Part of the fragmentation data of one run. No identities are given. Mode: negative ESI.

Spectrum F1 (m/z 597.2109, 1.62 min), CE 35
m/z: 483.2564,483.2176,198.1026,185.9519,172.1087,112.9850,99.8593
RelativeIntensity: 77,93,57,51,69,999,51

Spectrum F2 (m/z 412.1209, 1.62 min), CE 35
m/z: 112.9850,68.9952
RelativeIntensity: 999,414

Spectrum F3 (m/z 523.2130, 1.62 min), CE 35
m/z: 455.8706,452.9228,294.2413,229.1267,212.1875,144.1451,112.9849,91.9259
RelativeIntensity: 69,80,68,67,81,63,999,58

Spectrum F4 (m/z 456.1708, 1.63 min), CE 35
m/z: 410.2041,112.9850,68.9952
RelativeIntensity: 67,999,301

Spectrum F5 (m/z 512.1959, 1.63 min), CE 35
m/z: 466.2422,112.9849
RelativeIntensity: 130,999

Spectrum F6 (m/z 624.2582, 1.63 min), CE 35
m/z: 579.2890,511.2517,353.2490,307.8045,304.0497,258.0134,151.9293,112.9849,81.9061
RelativeIntensity: 195,66,55,46,45,45,50,999,46

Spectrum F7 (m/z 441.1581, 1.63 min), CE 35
m/z: 112.9850,68.9952
RelativeIntensity: 999,291

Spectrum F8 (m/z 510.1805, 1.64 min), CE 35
m/z: 396.1874,112.9850
RelativeIntensity: 56,999

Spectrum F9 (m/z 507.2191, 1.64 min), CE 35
m/z: 461.2154,283.1400,230.1885,211.1658,175.0968,153.0665,134.8814,112.9850,103.8548,89.1257,78.9593
RelativeIntensity: 113,82,75,82,576,89,81,999,71,81,77

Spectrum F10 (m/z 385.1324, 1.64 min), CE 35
m/z: 339.1655,112.9849,68.9952
RelativeIntensity: 58,999,338

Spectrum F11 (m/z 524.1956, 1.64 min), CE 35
m/z: 478.2387,112.9850
RelativeIntensity: 50,999

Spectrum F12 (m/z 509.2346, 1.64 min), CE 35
m/z: 509.2345,500.4474,480.0259,463.2294,298.0059,191.9111,141.8356,113.9883,112.9849,109.9487,83.0753
RelativeIntensity: 111,47,53,279,49,63,45,55,999,40,55

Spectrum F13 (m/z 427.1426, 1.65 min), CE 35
m/z: 112.9849,68.9952
RelativeIntensity: 999,350

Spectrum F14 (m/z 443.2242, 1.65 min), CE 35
m/z: 112.9850,68.9952
RelativeIntensity: 999,287

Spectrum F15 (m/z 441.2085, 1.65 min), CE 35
m/z: 112.9850,68.9952
RelativeIntensity: 999,285

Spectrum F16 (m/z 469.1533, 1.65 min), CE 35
m/z: 424.2183,112.9849,68.9952
RelativeIntensity: 127,999,262

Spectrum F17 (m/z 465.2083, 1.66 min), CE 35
m/z: 465.2090,419.2055,397.2194,357.0712,242.1810,233.1146,176.1113,139.1124,112.9850,96.9595,68.9972,68.9952
RelativeIntensity: 57,64,52,55,50,56,45,44,999,51,71,292

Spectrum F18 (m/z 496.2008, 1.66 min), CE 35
m/z: 164.0711,112.9850
RelativeIntensity: 42,999

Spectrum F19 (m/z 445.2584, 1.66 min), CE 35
m/z: 380.9749,112.9850,68.9952
RelativeIntensity: 59,999,337

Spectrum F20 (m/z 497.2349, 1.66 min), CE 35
m/z: 451.3260,451.2661,451.2296,323.2067,255.1453,125.0962,113.9885,112.9850
RelativeIntensity: 80,205,280,51,47,59,48,999

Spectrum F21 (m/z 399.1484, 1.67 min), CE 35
m/z: 353.1813,112.9849,68.9952
RelativeIntensity: 54,999,323

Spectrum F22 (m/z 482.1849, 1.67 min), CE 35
m/z: 437.2493,437.2137,241.1287,112.9849,68.9952
RelativeIntensity: 114,173,48,999,279

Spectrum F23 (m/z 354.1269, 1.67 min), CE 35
m/z: 112.9850,68.9952
RelativeIntensity: 999,455

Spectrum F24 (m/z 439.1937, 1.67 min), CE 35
m/z: 393.1764,112.9849,68.9952
RelativeIntensity: 47,999,314

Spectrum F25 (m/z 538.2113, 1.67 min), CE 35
m/z: 492.2568,424.2173,374.1554,239.7306,219.1180,155.8366,126.0291,115.0060,112.9849
RelativeIntensity: 181,83,59,61,67,59,51,66,999

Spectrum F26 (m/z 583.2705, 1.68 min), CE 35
m/z: 547.2501,537.2755,517.2397,469.2760,469.2389,338.3077,267.0761,234.1484,168.9882,160.9697,112.9850,107.0913
RelativeIntensity: 127,189,140,95,70,71,75,68,89,73,999,57

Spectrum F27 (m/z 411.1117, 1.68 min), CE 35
m/z: 401.3804,365.1816,185.0674,171.1026,112.9849,68.9952,65.9851
RelativeIntensity: 41,75,45,51,999,420,44

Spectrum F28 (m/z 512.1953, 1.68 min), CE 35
m/z: 466.2397,359.1591,340.1924,334.0739,298.0977,280.7194,175.9401,166.9081,153.0664,112.9850,85.9970
RelativeIntensity: 266,49,60,50,48,50,50,51,75,999,50

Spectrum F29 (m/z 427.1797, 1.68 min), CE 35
m/z: 381.2130,240.1340,112.9850,68.9953
RelativeIntensity: 127,55,999,351

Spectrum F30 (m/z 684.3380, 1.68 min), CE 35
m/z: 638.3630,543.7108,428.2043,368.9735,248.9097,223.1617,175.8179,175.0496,169.0970,169.0613,160.8755,159.9473,112.9848,92.0168,90.9881
RelativeIntensity: 339,250,252,659,278,239,264,245,259,262,255,260,999,217,237

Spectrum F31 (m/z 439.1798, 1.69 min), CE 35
m/z: 393.1778,315.2037,276.1812,244.7718,236.8120,119.0735,112.9849,96.9590,83.9505,68.9952
RelativeIntensity: 102,80,59,70,57,56,999,51,57,444

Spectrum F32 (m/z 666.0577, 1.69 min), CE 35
m/z: 666.0577,652.0550,636.0594,620.0648,543.0385,515.0433,486.0293,358.9988,249.0543,221.0596,184.0394
RelativeIntensity: 999,15,19,46,6,11,6,12,8,8,15

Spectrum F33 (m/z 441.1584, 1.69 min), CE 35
m/z: 395.2032,112.9849,68.9952
RelativeIntensity: 60,999,276

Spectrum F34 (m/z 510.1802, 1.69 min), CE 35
m/z: 464.2120,410.0176,160.0488,148.0842,129.0662,122.0824,112.9849,86.0071
RelativeIntensity: 219,121,110,111,121,110,999,130

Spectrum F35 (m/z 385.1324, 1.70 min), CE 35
m/z: 339.2028,339.1661,304.9939,297.1549,295.1759,112.9850,94.9244,73.0291,68.9952,63.9962
RelativeIntensity: 371,736,497,114,116,999,100,101,407,80

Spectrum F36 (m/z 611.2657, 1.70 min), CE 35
m/z: 565.3113,466.0203,381.2812,345.8131,311.2206,283.1092,276.2893,261.1846,240.1346,211.1323,175.9335,158.9747,115.9202,112.9850,100.9332
RelativeIntensity: 999,292,339,284,357,375,252,315,349,357,259,364,318,961,610

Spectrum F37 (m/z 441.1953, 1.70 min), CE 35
m/z: 395.2023,347.8938,191.1842,127.1072,112.9850,68.9952,67.9747
RelativeIntensity: 68,51,47,44,999,269,59

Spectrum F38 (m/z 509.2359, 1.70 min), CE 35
m/z: 509.2339,473.2501,463.2664,463.2299,449.9991,368.9751,264.0623,218.9847,148.9540,122.9010,112.9850,110.9653,73.0573
RelativeIntensity: 239,254,999,777,159,624,156,160,149,145,363,145,161

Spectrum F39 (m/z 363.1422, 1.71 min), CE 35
m/z: 327.2007,327.1660,322.9633,318.9783,299.1705,297.1554,168.9885,168.1266,152.9568,118.9920,78.0036,73.9598,61.9879
RelativeIntensity: 93,357,62,999,83,195,940,58,57,314,56,51,452

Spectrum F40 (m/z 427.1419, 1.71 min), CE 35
m/z: 387.2818,381.2131,353.2177,349.1858,349.1522,185.0578,166.0363,155.1587,139.0508,136.0478,112.9850,74.9895,68.9952
RelativeIntensity: 88,415,91,133,83,82,74,76,94,76,999,72,361

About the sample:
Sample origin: Homo sapiens
MS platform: Obitrap ID-X Tribrid
Sample: decomposition stage: Fresh; method: HILIC, negative ESI, metabolomics; material: tibial bone; clinical group: deceased body donor; time: 2-10 days (fresh, pre-placement)
Project: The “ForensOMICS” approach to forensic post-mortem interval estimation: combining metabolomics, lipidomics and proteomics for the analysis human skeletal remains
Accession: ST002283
